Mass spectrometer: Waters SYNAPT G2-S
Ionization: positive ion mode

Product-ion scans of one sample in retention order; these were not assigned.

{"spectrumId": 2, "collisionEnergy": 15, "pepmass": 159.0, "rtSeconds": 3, "masses": [50.1,53.1,59.6,73.0,73.6,77.1,77.8,84.0,93.0,94.3,101.0,102.5,103.2,104.8,106.3,113.0,117.0,120.6,124.7,129.0,135.0,140.6,144.5,146.6,148.0,149.3,150.1,156.9], "heights": [354,182,177,263,196,254,166,215,383,201,708,177,167,201,230,295,744,177,215,244,158,211,181,225,1000,239,163,325]}

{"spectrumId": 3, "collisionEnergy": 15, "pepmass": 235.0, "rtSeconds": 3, "masses": [87.5,110.0,111.0,132.0,137.1,138.0,138.9,139.9,140.3,140.6,141.0,142.0,153.0,153.1,157.0,159.0,164.1,168.0,174.9,176.1,177.0,180.0,181.9,191.0,192.8,193.0,196.0,235.0], "heights": [267,140,107,107,313,147,373,127,187,320,273,260,133,140,180,367,131,260,180,100,193,207,93,173,240,133,200,1000]}

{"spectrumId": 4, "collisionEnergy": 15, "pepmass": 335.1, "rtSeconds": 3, "masses": [79.0,117.0,122.9,131.0,138.9,139.9,139.9,140.9,149.0,156.9,159.0,163.0,163.0,164.0,165.0,166.9,175.0,177.0,191.0,195.0,201.0,202.1,203.0,219.0,245.0,261.0,262.0,335.1], "heights": [147,118,406,83,1000,129,111,84,162,412,187,93,124,102,364,84,101,138,153,187,244,89,151,712,86,637,226,98]}

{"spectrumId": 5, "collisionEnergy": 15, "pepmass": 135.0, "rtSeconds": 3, "masses": [63.0,74.9,79.0,84.4,108.0,135.0,135.0,135.1], "heights": [197,290,1000,250,790,237,388,263]}

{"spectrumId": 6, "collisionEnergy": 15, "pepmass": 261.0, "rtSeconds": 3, "masses": [79.0,101.1,107.0,122.9,134.9,138.9,138.9,139.0,141.0,143.0,147.9,156.1,160.0,161.0,163.0,163.0,165.0,173.1,176.1,177.0,179.9,216.1,227.1], "heights": [818,345,982,964,309,311,417,273,506,563,400,709,273,563,897,882,1000,273,306,327,327,727,527]}

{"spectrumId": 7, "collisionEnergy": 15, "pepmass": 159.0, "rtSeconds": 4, "masses": [59.0,69.0,79.0,80.2,85.0,87.0,101.0,105.0,105.0,105.7,111.0,113.0,115.0,117.0,117.0,118.0,131.0,131.0,141.0,159.0,159.0], "heights": [346,406,539,344,577,383,329,1000,333,192,526,539,423,766,645,346,295,346,859,481,320]}

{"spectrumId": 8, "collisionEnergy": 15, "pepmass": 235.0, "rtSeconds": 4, "masses": [115.0,117.0,126.0,135.0,135.0,137.1,138.9,139.9,141.0,156.9,164.1,170.1,175.0,197.0,235.0], "heights": [279,169,104,164,184,85,696,254,124,189,85,109,114,90,1000]}

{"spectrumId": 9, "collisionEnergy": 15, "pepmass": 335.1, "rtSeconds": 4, "masses": [79.0,113.0,117.0,122.9,138.9,139.9,141.0,146.9,149.0,156.9,159.0,163.0,165.0,165.0,166.9,175.0,181.0,183.0,191.0,195.0,201.0,203.0,219.0,220.0,221.0,261.0,262.0,263.0], "heights": [152,87,131,289,1000,86,130,83,104,249,180,262,273,70,72,75,67,91,212,187,222,121,542,75,87,493,125,63]}

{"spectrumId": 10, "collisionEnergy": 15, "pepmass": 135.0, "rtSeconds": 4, "masses": [51.4,93.0,93.5,97.5,97.5,105.2], "heights": [1000,462,102,218,810,109]}

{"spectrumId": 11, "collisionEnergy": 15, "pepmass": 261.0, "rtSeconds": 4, "masses": [63.0,78.0,79.0,104.9,122.6,122.9,123.9,124.1,125.1,133.0,138.9,140.9,145.0,156.9,163.0,165.0,167.1,175.0,176.9,177.0,179.4,192.1,201.3,203.1,205.1,228.1,228.6,245.1], "heights": [244,651,293,700,895,244,732,732,342,342,1000,319,309,895,439,374,423,244,155,477,322,635,391,277,356,260,340,325]}

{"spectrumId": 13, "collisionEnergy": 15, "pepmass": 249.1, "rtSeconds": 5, "masses": [50.7,51.5,62.2,63.8,66.9,77.8,83.1,94.0,96.1,96.3,97.0,104.9,116.5,116.6,132.4,137.1,140.2,145.3,157.3,161.1,171.1,173.9,174.2,183.6,220.3,229.4,249.0,249.1], "heights": [476,777,350,699,369,350,398,388,379,379,379,524,388,543,398,388,456,505,485,505,456,543,1000,505,408,408,954,351]}

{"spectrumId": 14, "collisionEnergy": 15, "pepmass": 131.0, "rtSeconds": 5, "masses": [50.8,60.4,105.0,112.4,122.5,124.8,127.7], "heights": [322,492,356,237,254,1000,458]}

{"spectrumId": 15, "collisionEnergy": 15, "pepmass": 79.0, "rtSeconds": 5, "masses": [72.9], "heights": [1000]}

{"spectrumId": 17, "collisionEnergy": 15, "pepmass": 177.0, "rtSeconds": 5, "masses": [63.0,64.0,72.0,79.0,79.0,81.1,87.0,89.0,92.2,99.0,102.8,103.0,103.0,105.0,107.0,113.0,115.0,117.0,122.0,131.0,131.0,136.0,138.1,146.1,151.5,159.0,162.0,171.2], "heights": [655,154,325,273,427,237,162,248,308,151,179,161,509,837,154,145,299,410,145,1000,188,162,171,137,214,615,128,162]}

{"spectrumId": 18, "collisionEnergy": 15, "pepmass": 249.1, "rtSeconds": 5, "masses": [68.0,90.5,118.3,140.1,161.0,165.1,195.0,249.1], "heights": [171,164,138,156,155,139,180,1000]}

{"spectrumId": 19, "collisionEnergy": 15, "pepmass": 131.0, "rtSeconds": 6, "masses": [63.0,74.1,79.0,88.1,120.0], "heights": [1000,428,633,714,898]}

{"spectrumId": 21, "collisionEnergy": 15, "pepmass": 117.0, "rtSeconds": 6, "masses": [114.0], "heights": [1000]}

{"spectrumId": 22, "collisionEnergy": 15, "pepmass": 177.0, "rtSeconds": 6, "masses": [73.0,79.0,87.0,87.2,89.0,93.0,101.0,102.0,103.0,105.0,108.2,111.0,115.0,117.0,117.0,118.0,119.0,121.0,129.0,131.0,131.0,133.0,133.1,135.0,136.0,138.1,159.0,160.8], "heights": [216,197,69,129,69,96,216,73,1000,83,123,78,170,191,312,106,87,119,404,266,137,193,133,83,234,239,413,110]}

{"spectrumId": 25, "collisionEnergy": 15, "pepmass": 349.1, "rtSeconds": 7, "masses": [51.6,54.4,59.2,85.7,89.3,95.1,97.3,104.2,122.9,127.7,138.9,141.0,142.5,156.9,156.9,158.0,163.0,165.0,177.0,182.7,201.0,219.0,220.0,261.0,261.0,278.3,301.0,306.5], "heights": [307,407,270,444,349,315,253,320,581,307,1000,754,299,297,345,237,423,647,257,261,552,639,254,245,334,349,274,261]}

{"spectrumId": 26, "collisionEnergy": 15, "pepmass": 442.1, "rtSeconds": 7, "masses": [79.0,88.5,88.5,98.7,107.0,111.2,135.0,152.1,159.0,164.0,177.0,191.9,257.2,262.7,277.9,300.1,314.8,324.8,335.1,340.7,348.7,376.6,384.1,389.1,392.5,395.7,400.8,435.8], "heights": [118,151,82,148,125,151,128,109,1000,89,181,86,92,247,92,86,89,82,79,211,109,86,102,95,164,217,95,89]}

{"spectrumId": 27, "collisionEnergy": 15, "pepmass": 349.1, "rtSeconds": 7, "masses": [79.0,81.1,122.9,137.0,138.9,138.9,141.0,145.0,156.9,163.0,163.0,164.9,165.0,177.0,181.9,182.9,183.0,190.9,191.0,201.0,219.0,238.0,261.0,261.0,262.0,262.1,264.7,336.0], "heights": [82,157,182,151,552,109,163,116,233,334,358,85,415,132,88,94,91,135,173,226,1000,189,99,579,107,154,88,91]}

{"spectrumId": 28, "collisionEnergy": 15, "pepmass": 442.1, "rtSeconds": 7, "masses": [79.0,129.0,132.0,135.0,159.0,161.0,161.0,232.1,236.4,247.1,263.1,271.1,284.4,285.5,295.5,304.1,314.1,322.9,342.3,343.2,355.3,385.0,386.2,391.0,392.0,401.2,406.0,428.3], "heights": [104,100,95,427,1000,91,313,86,131,136,213,150,195,127,131,86,136,77,104,136,177,100,145,100,86,86,86,127]}

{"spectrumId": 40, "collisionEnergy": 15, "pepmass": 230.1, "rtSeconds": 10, "masses": [55.1,58.1,61.7,64.3,64.8,72.2,74.8,77.8,79.8,79.9,80.9,83.9,87.1,93.2,103.4,110.5,125.0,137.7,137.8,139.2,151.3,154.5,155.8,159.0,160.0,166.3,171.1,227.1], "heights": [619,474,887,485,485,546,752,557,474,577,495,1000,504,546,722,619,577,660,506,577,567,526,495,608,516,577,485,629]}

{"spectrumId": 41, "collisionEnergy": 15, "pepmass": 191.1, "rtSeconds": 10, "masses": [56.7,74.5,77.0,79.0,101.0,105.0,117.0,122.8,125.9,135.0,137.1,140.0,150.1,155.4,159.0,177.0], "heights": [496,925,1000,242,606,165,154,209,209,154,253,485,209,220,198,187]}

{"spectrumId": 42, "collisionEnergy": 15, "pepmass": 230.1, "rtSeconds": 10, "masses": [79.0,84.2,86.9,88.1,102.8,104.1,107.1,117.0,119.1,124.1,127.7,130.2,131.0,133.2,135.0,135.0,136.1,141.0,149.1,159.0,173.0,184.0,189.1,209.9,214.2], "heights": [333,311,351,662,333,571,511,667,355,533,511,489,1000,511,554,422,378,556,533,800,311,422,355,422,422]}

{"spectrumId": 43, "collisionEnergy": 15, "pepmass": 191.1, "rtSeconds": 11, "masses": [77.0,77.0,79.0,87.0,91.0,93.0,109.0,109.1,137.1,141.2,157.1], "heights": [234,197,113,147,218,624,1000,135,143,120,113]}

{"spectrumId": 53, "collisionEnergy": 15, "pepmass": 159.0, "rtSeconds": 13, "masses": [51.5,51.6,52.5,53.7,63.5,63.6,65.6,66.2,69.1,78.8,79.0,84.8,85.0,93.6,95.1,95.2,101.5,104.0,109.0,111.4,117.2,118.0,118.6,128.2,129.0,131.0,141.9,159.0], "heights": [364,449,674,566,418,380,418,364,372,418,713,372,473,380,519,868,411,340,488,1000,550,333,566,395,380,364,395,542]}

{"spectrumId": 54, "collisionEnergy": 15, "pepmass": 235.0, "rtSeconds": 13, "masses": [59.1,62.7,68.4,80.8,92.9,96.0,107.4,115.5,119.1,123.0,123.8,134.3,138.9,139.0,149.0,156.9,159.0,165.0,165.1,193.1,193.1,195.0,198.1,202.1,219.0,228.6,229.5,235.0], "heights": [214,170,714,152,196,544,420,268,295,179,250,211,1000,196,268,223,438,393,366,214,214,259,170,161,143,286,143,527]}

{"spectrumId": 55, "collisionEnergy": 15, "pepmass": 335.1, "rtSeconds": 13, "masses": [79.0,79.0,81.1,122.9,131.0,137.0,138.9,141.0,141.0,146.9,156.9,159.0,163.0,165.0,166.0,176.9,183.0,189.0,191.0,192.0,195.0,201.0,203.0,219.0,221.0,261.0,262.0,263.0], "heights": [95,181,180,391,84,75,1000,102,74,91,303,338,276,402,117,162,112,107,434,96,149,251,107,720,131,839,116,104]}

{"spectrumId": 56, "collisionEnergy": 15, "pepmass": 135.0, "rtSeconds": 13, "masses": [81.5,88.2,91.8,135.0], "heights": [1000,181,402,261]}

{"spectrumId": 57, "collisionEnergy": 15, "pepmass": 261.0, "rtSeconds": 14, "masses": [104.9,110.1,121.8,133.1,134.9,138.9,140.2,140.9,146.9,147.1,147.9,156.9,161.0,164.0,165.0,165.0,166.1,175.1,176.9,183.0,191.0,193.0,201.4,202.0,202.5,220.6,227.1,228.1], "heights": [273,298,338,247,636,1000,597,273,390,662,273,559,312,624,351,325,818,428,312,442,390,299,299,260,338,480,338,338]}

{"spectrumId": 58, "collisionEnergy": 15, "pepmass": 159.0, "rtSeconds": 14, "masses": [63.0,79.0,87.0,100.0,100.0,101.0,103.0,114.0,117.0,117.0,129.0,131.0,132.0,141.0], "heights": [436,153,306,234,250,185,218,686,1000,234,419,436,202,306]}

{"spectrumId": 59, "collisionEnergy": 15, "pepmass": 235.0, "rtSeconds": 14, "masses": [69.0,69.0,79.0,79.2,87.0,117.0,134.9,137.1,138.9,138.9,197.0,201.0,201.1,208.6,209.0,217.0,219.0,219.1,235.0,235.1], "heights": [151,291,314,87,110,110,87,87,729,334,169,99,267,169,314,105,273,145,1000,99]}

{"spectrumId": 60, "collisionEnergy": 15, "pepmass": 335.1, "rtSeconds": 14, "masses": [122.9,131.0,138.9,139.9,140.9,141.0,156.9,158.9,159.0,163.0,165.0,166.0,167.0,175.0,176.9,191.0,195.0,201.0,203.0,217.0,219.0,220.0,221.0,221.0,245.0,251.0,261.0,262.0], "heights": [283,57,1000,238,140,55,198,66,208,320,258,53,53,59,56,370,147,166,66,59,589,77,67,58,123,71,444,155]}

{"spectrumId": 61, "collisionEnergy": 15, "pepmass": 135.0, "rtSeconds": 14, "masses": [55.1,55.2,55.2,55.9,63.0,79.0,81.8,106.3,135.0], "heights": [178,1000,36,121,233,57,59,36,165]}

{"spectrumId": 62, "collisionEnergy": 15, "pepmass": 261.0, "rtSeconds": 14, "masses": [79.0,81.0,102.0,122.9,124.9,130.3,137.0,138.9,142.0,147.9,159.0,163.0,165.0,165.0,166.9,186.1,191.0,200.0,202.0,202.1,219.0,220.2,221.0,238.9,261.0], "heights": [244,486,205,472,603,192,277,372,269,192,487,1000,397,179,179,244,282,397,231,551,474,192,321,179,282]}

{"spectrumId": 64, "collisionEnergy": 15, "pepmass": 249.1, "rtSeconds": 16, "masses": [138.9,143.1,188.0,189.4,235.2,236.1], "heights": [930,824,896,552,896,1000]}

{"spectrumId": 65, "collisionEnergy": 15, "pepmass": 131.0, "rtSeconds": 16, "masses": [81.9,88.0,101.8], "heights": [609,1000,609]}

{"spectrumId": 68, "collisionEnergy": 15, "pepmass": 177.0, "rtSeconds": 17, "masses": [57.1,61.0,63.0,64.0,79.0,79.1,79.5,87.0,87.0,89.1,90.0,94.1,99.0,103.0,105.0,111.0,115.0,119.0,121.9,125.0,129.0,131.0,133.0,135.0,137.0,141.0,141.0,159.0], "heights": [111,256,200,178,656,82,200,127,83,83,167,172,100,128,372,117,167,216,167,222,139,78,367,1000,106,138,110,995]}

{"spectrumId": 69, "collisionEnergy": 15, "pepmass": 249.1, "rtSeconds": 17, "masses": [127.9,135.0,138.1,141.0,148.0,158.0,187.0,210.2,242.6,249.1,249.2], "heights": [302,381,444,333,524,302,365,333,1000,825,286]}

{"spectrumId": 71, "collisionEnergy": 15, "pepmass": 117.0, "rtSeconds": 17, "masses": [79.0], "heights": [1000]}

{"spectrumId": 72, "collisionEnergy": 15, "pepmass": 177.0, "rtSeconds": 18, "masses": [60.3,67.1,79.0,79.3,87.0,88.0,101.0,105.0,113.0,115.0,117.0,117.0,118.0,129.0,131.0,135.0,137.0,138.1,141.0,141.1,142.0,155.6,159.0,159.7,160.0,172.0], "heights": [181,116,834,115,348,138,210,515,158,428,362,152,276,298,312,276,145,138,109,116,116,174,1000,152,152,109]}

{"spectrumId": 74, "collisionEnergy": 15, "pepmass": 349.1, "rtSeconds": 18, "masses": [68.7,71.3,79.3,80.0,81.1,122.9,128.2,129.4,136.5,138.9,149.0,156.9,163.0,163.6,164.9,169.3,177.0,177.3,187.9,194.1,201.0,219.0,261.0,292.1,300.1,322.5,332.3,335.1], "heights": [488,362,377,488,386,278,406,556,343,952,329,899,546,382,367,1000,300,377,333,435,343,594,905,300,314,285,401,739]}

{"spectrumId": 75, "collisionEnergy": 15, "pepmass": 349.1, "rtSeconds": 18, "masses": [60.9,61.1,62.6,79.0,79.0,100.1,103.0,122.9,122.9,138.9,140.9,165.0,165.0,166.0,187.0,191.0,201.0,202.1,205.0,207.0,219.0,220.0,221.0,222.1,261.0,289.0,329.1,330.1], "heights": [230,713,128,195,206,131,134,437,342,576,140,286,128,156,106,279,184,106,259,106,1000,171,230,178,935,115,103,212]}

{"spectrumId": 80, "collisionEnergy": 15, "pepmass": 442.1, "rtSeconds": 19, "masses": [53.5,59.1,59.9,64.0,72.7,77.8,79.3,85.5,87.3,105.0,105.1,108.5,118.7,158.7,159.0,172.3,275.2,291.5,309.5,331.0,348.9,359.1,368.4,378.1,383.2,389.1,399.2,407.4], "heights": [530,547,607,590,632,556,539,581,727,556,530,590,487,607,1000,590,479,778,496,487,684,573,564,598,769,479,675,658]}

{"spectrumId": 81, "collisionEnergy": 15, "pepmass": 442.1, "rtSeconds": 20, "masses": [112.7,115.0,121.1,136.0,156.9,159.0,160.0,177.0,233.0,239.2,243.0,245.1,292.4,292.6,306.0,315.1,324.0,329.2,329.6,338.0,340.8,341.4,342.1,369.1,390.1,426.5,432.5,442.2], "heights": [125,151,246,197,99,1000,99,352,114,208,87,148,83,159,91,106,83,148,110,299,91,125,140,140,216,129,87,99]}

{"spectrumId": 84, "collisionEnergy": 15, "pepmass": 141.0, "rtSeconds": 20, "masses": [51.8,53.7,55.9,58.0,64.4,65.8,67.0,72.0,74.4,75.8,80.0,84.7,87.0,94.6,95.9,96.7,97.3,98.1,101.4,103.5,103.8,104.2,118.0,121.0,122.9,126.7,128.1,131.2], "heights": [1000,950,368,287,747,506,299,678,552,644,391,598,287,586,299,552,575,483,506,850,781,712,644,425,322,494,621,529]}

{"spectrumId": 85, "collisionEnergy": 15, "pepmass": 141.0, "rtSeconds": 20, "masses": [63.0,69.8,79.0,85.0,91.0,116.6], "heights": [269,500,1000,289,319,635]}

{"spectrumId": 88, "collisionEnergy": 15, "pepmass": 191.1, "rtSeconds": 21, "masses": [53.6,61.2,61.9,66.0,66.6,67.8,71.6,91.2,98.2,102.3,103.0,112.8,114.1,117.0,117.4,121.5,121.9,131.9,133.0,136.0,141.3,142.2,151.1,157.3,164.3,165.4,168.8,190.7], "heights": [721,404,490,567,519,625,452,414,452,414,577,567,423,413,789,414,539,1000,529,548,452,779,442,539,558,471,769,798]}

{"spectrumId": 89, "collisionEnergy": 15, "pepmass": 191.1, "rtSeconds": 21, "masses": [60.5,69.0,78.3,79.0,93.0,97.3,119.0,122.7,130.0,133.0,135.4,139.1,141.0,147.1,150.0,150.4,151.3,176.1,177.2,181.0], "heights": [256,183,1000,975,488,387,316,244,183,256,329,427,219,232,463,573,244,268,400,512]}

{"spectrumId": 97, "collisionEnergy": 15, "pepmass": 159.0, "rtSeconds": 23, "masses": [50.1,60.3,63.0,65.5,70.1,72.7,81.1,81.1,84.0,86.8,94.6,101.0,110.5,111.0,113.0,113.4,115.0,117.0,126.0,129.3,131.7,133.8,137.1,141.0,141.5,142.5,145.5,159.0], "heights": [350,338,408,344,438,294,413,294,313,557,269,406,513,281,350,500,501,1000,306,294,306,419,281,394,350,300,288,619]}
